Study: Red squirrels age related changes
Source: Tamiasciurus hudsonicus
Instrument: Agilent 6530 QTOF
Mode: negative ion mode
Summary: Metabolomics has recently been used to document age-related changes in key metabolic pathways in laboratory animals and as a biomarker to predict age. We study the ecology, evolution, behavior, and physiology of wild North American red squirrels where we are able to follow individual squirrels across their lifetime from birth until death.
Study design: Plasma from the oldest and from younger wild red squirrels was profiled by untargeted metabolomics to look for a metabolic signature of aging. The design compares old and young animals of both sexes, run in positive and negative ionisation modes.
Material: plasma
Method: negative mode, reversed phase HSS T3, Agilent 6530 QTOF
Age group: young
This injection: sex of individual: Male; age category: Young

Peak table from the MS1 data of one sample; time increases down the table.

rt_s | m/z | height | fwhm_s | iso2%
53 | 391.068 | 3.9e3 | 5 | -
53 | 239.068 | 1.8e3 | 4 | -
53 | 470.150 | 1.8e3 | 5 | -
53 | 342.047 | 1.5e3 | 4 | -
53 | 118.997 | 4.9e3 | 3 | -
54 | 187.991 | 7.5e3 | 5 | -
54 | 318.023 | 6.2e3 | 5 | -
54 | 131.043 | 4.7e3 | 6 | -
54 | 166.010 | 4.5e3 | 3 | -
54 | 113.023 | 3.3e3 | 7 | -
54 | 243.958 | 3.3e3 | 5 | -
54 | 247.987 | 2.6e3 | 6 | -
54 | 309.098 | 2.3e3 | 5 | -
54 | 379.991 | 1.8e3 | 6 | -
54 | 339.015 | 1.7e3 | 4 | -
55 | 116.033 | 5.2e3 | 6 | -
55 | 266.078 | 4.2e3 | 5 | -
55 | 165.035 | 1.6e3 | 6 | -
55 | 351.058 | 1.5e3 | 5 | -
55 | 202.978 | 7.7e3 | 4 | -
55 | 226.958 | 1.8e3 | 4 | -
55 | 314.062 | 1.5e3 | 3 | -
56 | 224.963 | 6.4e3 | 6 | -
56 | 335.008 | 3.0e3 | 2 | -
56 | 204.971 | 2.7e3 | 3 | -
56 | 254.030 | 2.6e3 | 3 | -
56 | 216.043 | 2.6e3 | 18 | -
56 | 157.016 | 6.1e3 | 9 | -
56 | 227.067 | 3.5e3 | 4 | -
56 | 203.046 | 2.8e3 | 3 | -
57 | 281.044 | 1.1e4 | 5 | -
57 | 177.042 | 2.6e3 | 5 | -
57 | 335.107 | 2.5e3 | 3 | -
57 | 370.058 | 1.7e3 | 4 | -
57 | 177.041 | 3.4e3 | 4 | -
57 | 250.951 | 2.3e3 | 4 | -
57 | 111.016 | 1.6e3 | 4 | -
58 | 175.026 | 5.4e3 | 7 | -
58 | 292.081 | 4.2e3 | 13 | -
58 | 127.037 | 3.5e3 | 8 | -
